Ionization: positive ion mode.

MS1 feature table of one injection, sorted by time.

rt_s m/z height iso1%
545 112.514 9.1e0 -
546 130.006 1.6e1 -
546 281.102 2.4e1 -
546 139.986 2.0e1 -
546 137.982 1.3e1 -
547 121.066 5.4e1 -
547 100.509 2.5e1 -
547 158.004 2.3e1 -
547 169.974 1.8e1 -
547 111.519 1.2e1 -
547 288.291 7.1e0 -
547 790.377 1.9e1 -
547 149.021 9.5e0 -
548 143.962 1.5e1 -
549 141.963 5.0e1 -
549 434.248 1.3e1 -
549 102.015 1.2e1 -
549 101.504 6.1e0 -
549 466.226 3.6e1 -
549 115.971 1.7e1 -
550 474.243 5.6e1 -
551 101.074 9.8e0 -
551 119.051 8.1e0 -
551 405.217 2.0e1 -
551 159.968 1.6e1 -
552 128.953 5.3e1 -
552 488.255 1.6e1 -
553 143.966 1.6e1 -
553 288.293 1.3e1 -
553 156.964 7.4e0 -
554 126.962 9.1e0 -
554 143.043 5.6e0 -
554 147.961 5.1e0 -
555 130.009 1.8e1 -
555 109.518 6.1e0 -
555 102.096 6.1e0 -
556 111.520 2.1e1 -
556 130.005 1.3e1 -
556 101.072 6.1e0 -
556 158.003 3.2e1 -
556 140.994 1.4e1 -
556 258.893 1.0e1 -
557 112.514 1.2e1 -
558 184.989 1.6e1 -
558 111.525 1.2e1 -
559 241.888 1.5e1 -
559 159.962 1.2e1 -
560 201.006 8.1e0 -
561 102.093 1.1e1 -
561 208.944 5.4e0 -
562 100.011 8.1e0 -
562 126.960 6.1e0 -
562 111.985 2.6e1 -
563 141.961 5.0e1 -
563 128.955 4.9e1 -
563 112.971 9.6e0 -
563 100.507 2.0e1 -
564 110.019 4.0e1 -
564 169.978 1.2e1 -
565 117.957 1.2e1 -
565 102.087 7.1e0 -
565 143.041 6.1e0 -
566 111.523 1.6e1 -
566 125.973 6.1e0 -
567 171.994 1.2e1 -
567 117.939 7.1e0 -
567 158.007 2.9e1 -
567 144.987 9.1e0 -
568 130.968 4.3e1 -
568 139.986 2.8e1 -
569 114.972 1.2e1 -
569 137.970 6.1e0 -
569 258.892 8.1e0 -
569 143.039 8.1e0 -
570 113.016 1.2e1 -
570 124.955 7.1e0 -
571 100.013 9.1e0 -
571 110.518 6.1e0 -
571 169.978 1.8e1 -
572 154.997 1.7e1 -
572 112.517 1.0e1 -
572 143.962 1.8e1 -
572 141.000 9.1e0 -
572 102.011 6.1e0 -
573 115.966 2.1e1 -
575 149.955 1.0e1 -
576 165.981 8.1e0 -
577 111.986 2.2e1 -
577 241.886 2.0e1 -
577 113.019 1.2e1 -
578 113.963 4.9e1 -
578 186.960 4.1e1 -
580 130.005 1.2e1 -
580 156.978 1.1e1 -
581 128.955 4.7e1 -
582 184.989 1.4e1 -
583 182.973 1.7e1 -
583 149.954 6.9e0 -
583 112.518 1.3e1 -
583 140.998 1.2e1 -
584 143.957 1.0e1 -
584 141.003 9.7e0 -
584 153.982 8.9e0 -
584 101.070 8.1e0 -
584 114.965 8.1e0 -
584 138.973 6.1e0 -
584 109.019 5.1e0 -
585 194.111 8.1e0 -
585 110.527 6.5e0 -
586 139.991 2.1e1 -
586 186.959 4.9e1 -
586 165.981 8.1e0 -
587 130.969 4.3e1 -
587 154.990 2.3e1 -
587 258.883 1.0e1 -
587 101.073 8.1e0 -
588 158.003 3.1e1 -
588 147.968 1.2e1 -
589 156.978 1.3e1 -
590 130.966 3.8e1 -
590 115.965 2.4e1 -
591 171.995 1.1e1 -
591 144.985 7.1e0 -
592 141.961 5.4e1 -
592 112.963 1.2e1 -
592 101.008 6.1e0 -
593 154.997 2.0e1 -
594 111.981 2.1e1 -
594 125.970 6.1e0 -
595 128.951 3.8e1 -
595 143.040 7.1e0 -
596 113.015 1.4e1 -
596 165.989 1.0e1 -
596 112.520 1.3e1 -
597 110.518 9.1e0 -
597 187.964 6.1e0 -
597 183.082 3.2e1 -
598 184.983 1.7e1 -
598 102.013 1.4e1 -
598 171.999 9.8e0 -
598 143.044 8.1e0 -
599 115.967 2.7e1 17
599 143.958 1.3e1 -
599 130.008 2.3e1 -
601 100.014 7.1e0 -
602 140.999 1.5e1 -
602 114.968 1.1e1 -
602 101.072 7.1e0 -
603 117.960 9.9e0 -
603 144.987 7.1e0 -
603 446.251 2.7e1 -
604 199.985 7.1e0 -
605 139.987 3.4e1 -
605 182.976 2.0e1 -
605 185.983 6.1e0 -
606 139.026 7.1e0 -
606 125.963 6.1e0 -
606 128.951 4.4e1 -
606 100.011 7.9e0 -
606 101.507 7.1e0 -
606 183.979 5.4e0 -
607 446.255 1.7e1 -
607 101.007 6.1e0 -
608 460.271 3.9e1 -
608 158.007 2.4e1 -
608 184.990 1.5e1 -
608 153.982 1.1e1 -
609 415.214 4.0e1 -
609 111.983 1.9e1 -
610 143.963 1.6e1 -
611 139.991 2.3e1 -
611 144.989 6.1e0 -
611 169.980 1.5e1 -
612 110.019 3.5e1 -
612 154.989 2.6e1 -
612 101.506 6.1e0 -
612 159.966 1.0e1 -
613 346.297 3.4e1 -
613 158.002 2.7e1 -
613 112.960 1.1e1 -
613 241.882 1.4e1 -
613 114.971 6.0e0 -
614 140.957 6.1e0 -
614 126.970 7.1e0 -
615 184.987 1.6e1 -
615 135.117 1.3e1 -
615 191.181 8.1e0 -
615 360.319 4.3e1 19
615 498.320 2.2e1 -
615 130.008 1.5e1 -
615 159.973 1.0e1 -
616 390.325 8.1e0 -
616 182.193 5.7e0 -
616 677.373 1.8e1 -
616 368.646 1.5e1 47
616 732.287 1.4e1 58
616 575.272 9.1e0 -
617 346.299 3.1e1 -
617 406.177 7.1e0 -
617 143.042 6.1e0 -
617 111.521 2.3e1 -
617 113.018 1.5e1 -
617 678.392 1.1e1 -
617 102.092 8.1e0 -
618 515.323 1.8e1 -
618 366.146 3.7e1 29
618 695.394 3.2e1 -
620 404.334 1.7e1 -
620 154.984 1.7e1 -
620 415.223 9.1e0 -
621 346.305 2.5e1 -
621 191.178 1.3e1 -
621 733.294 1.4e1 -
621 355.272 1.0e1 -
622 261.223 4.7e1 -
622 677.378 3.5e1 -
622 367.650 2.8e1 -
622 143.962 2.1e1 -
622 706.342 1.7e1 -
622 130.010 1.5e1 -
623 335.258 4.4e1 -
623 368.143 3.2e1 -
623 515.312 2.3e1 -
623 568.230 1.2e1 -
623 730.785 9.7e0 -
623 703.312 7.1e0 -
623 113.965 5.4e1 -
624 128.951 3.4e1 -
624 368.649 1.1e1 -
624 112.515 1.0e1 -
624 112.966 9.1e0 -
624 109.017 5.1e0 -
625 477.275 1.8e1 -
625 130.013 1.2e1 -
625 101.014 6.1e0 -
625 309.226 6.1e0 -
626 100.014 7.0e0 -
627 478.280 6.1e0 -
627 141.961 5.4e1 -
627 113.017 1.1e1 -
628 258.880 8.1e0 -
628 109.519 5.1e0 -
629 139.986 2.7e1 -
629 158.007 2.1e1 -
629 111.518 1.9e1 -
630 520.271 3.7e1 38
630 139.020 6.1e0 -
631 113.964 5.2e1 -
631 100.508 2.9e1 -
631 110.522 8.1e0 -
631 335.254 2.9e1 -
631 111.985 1.8e1 -
632 367.139 3.4e1 -
632 258.896 9.7e0 -
632 144.986 7.1e0 -
632 415.211 6.1e0 -
632 659.349 2.1e1 -
632 154.992 2.0e1 -
632 113.015 1.4e1 -
632 569.236 1.0e1 -
632 117.959 1.0e1 -
633 130.010 1.3e1 -
633 368.646 1.0e1 -
633 171.998 7.5e0 -
633 779.312 6.1e0 -
633 335.266 3.1e1 -
633 112.514 1.3e1 -
634 169.976 1.4e1 -
634 154.997 2.3e1 -
635 100.010 9.1e0 -
635 354.278 5.5e1 -
636 243.884 7.1e0 -
636 731.289 5.3e1 -
636 279.234 8.7e0 -
637 728.269 1.1e1 -
637 144.985 8.7e0 -
637 367.649 1.7e1 -
638 477.282 2.2e1 -
638 704.332 2.1e1 -
638 677.377 2.0e1 -
638 705.833 1.7e1 -
638 137.961 7.1e0 -
638 730.765 6.1e0 -
639 515.315 2.2e1 -
639 733.301 1.7e1 -
639 355.281 1.3e1 -
639 337.266 6.1e0 -
639 261.225 5.5e1 -
639 368.133 2.0e1 -
640 335.256 4.9e1 -
640 367.142 4.9e1 -
640 659.349 2.0e1 -
640 112.514 1.1e1 -
640 159.973 1.0e1 -
640 141.957 4.1e1 -
640 492.271 1.2e1 -
641 110.020 3.5e1 -
641 139.989 3.3e1 -
641 113.015 1.7e1 -
641 125.967 7.1e0 -
641 223.987 6.1e0 -
642 113.965 5.2e1 -
642 100.014 1.2e1 -
643 182.983 2.0e1 -
643 112.519 1.4e1 -
644 184.984 2.1e1 -
644 108.960 5.1e0 -
644 128.952 3.1e1 -
645 130.968 3.4e1 -
646 243.890 1.0e1 -
646 169.970 9.1e0 -
647 143.962 2.7e1 -
647 142.964 7.1e0 -
647 492.270 2.0e1 -
648 279.231 6.5e0 -
649 154.988 2.2e1 -
649 112.960 1.5e1 -
649 112.516 1.1e1 -
650 100.509 2.9e1 -
650 140.993 1.5e1 -
650 153.979 6.9e0 -
650 100.010 1.2e1 -
651 139.989 4.2e1 -
651 141.962 5.4e1 -
651 186.962 3.3e1 -
652 184.980 2.6e1 -
652 143.959 2.0e1 -
652 159.962 1.4e1 -
652 101.512 6.1e0 -
652 142.957 6.1e0 -
653 112.516 1.3e1 -
653 115.966 2.4e1 -
654 520.265 1.5e1 -
655 159.966 7.1e0 -
655 130.969 3.0e1 -
656 117.964 1.1e1 -
657 128.951 3.3e1 -
657 113.015 1.5e1 -
657 165.983 1.0e1 -
657 102.092 7.1e0 -
658 128.955 3.0e1 -
658 158.006 2.7e1 -
659 140.992 1.4e1 -
659 236.948 7.1e0 -
659 108.963 5.1e0 -
661 112.956 1.1e1 -
661 279.226 9.1e0 -
662 143.962 2.3e1 -
663 278.223 5.6e1 -
663 159.968 7.1e0 -
663 158.004 2.8e1 -
663 113.019 1.6e1 -
663 243.888 8.1e0 -
663 109.519 6.1e0 -
664 130.008 1.3e1 -
664 117.962 7.1e0 -
664 184.987 2.6e1 -
664 112.519 1.4e1 -
664 241.878 1.4e1 -
664 153.978 6.0e0 -
665 430.894 9.0e0 -
666 487.246 1.4e1 -
666 494.318 8.1e0 -
667 110.018 3.4e1 -
667 499.314 6.1e0 -
668 182.190 7.1e0 -
669 154.991 1.7e1 -
669 101.073 1.2e1 -
669 102.022 1.1e1 -
669 115.968 2.0e1 -
669 101.503 6.1e0 -
670 113.966 5.4e1 -
670 186.957 3.3e1 -
670 143.961 2.3e1 -
670 241.886 1.7e1 -
670 100.010 8.1e0 -
671 479.290 5.3e1 -
671 130.011 1.1e1 -
671 558.159 1.1e1 -
671 172.003 7.1e0 -
671 144.978 6.1e0 -
672 258.887 7.1e0 -
673 505.253 2.4e1 -
673 158.001 2.7e1 -
674 505.264 2.8e1 -
674 169.982 1.4e1 -
674 101.070 1.0e1 -
675 102.011 6.1e0 -
675 604.228 7.1e0 -
675 370.164 6.1e0 -
676 117.957 8.1e0 -
676 128.952 2.8e1 -
676 130.968 2.7e1 -
676 596.309 1.6e1 -
676 112.517 1.3e1 -
676 138.977 6.1e0 -
677 184.987 2.3e1 -
677 111.983 1.3e1 -
677 392.182 9.1e0 -
678 143.965 2.6e1 -
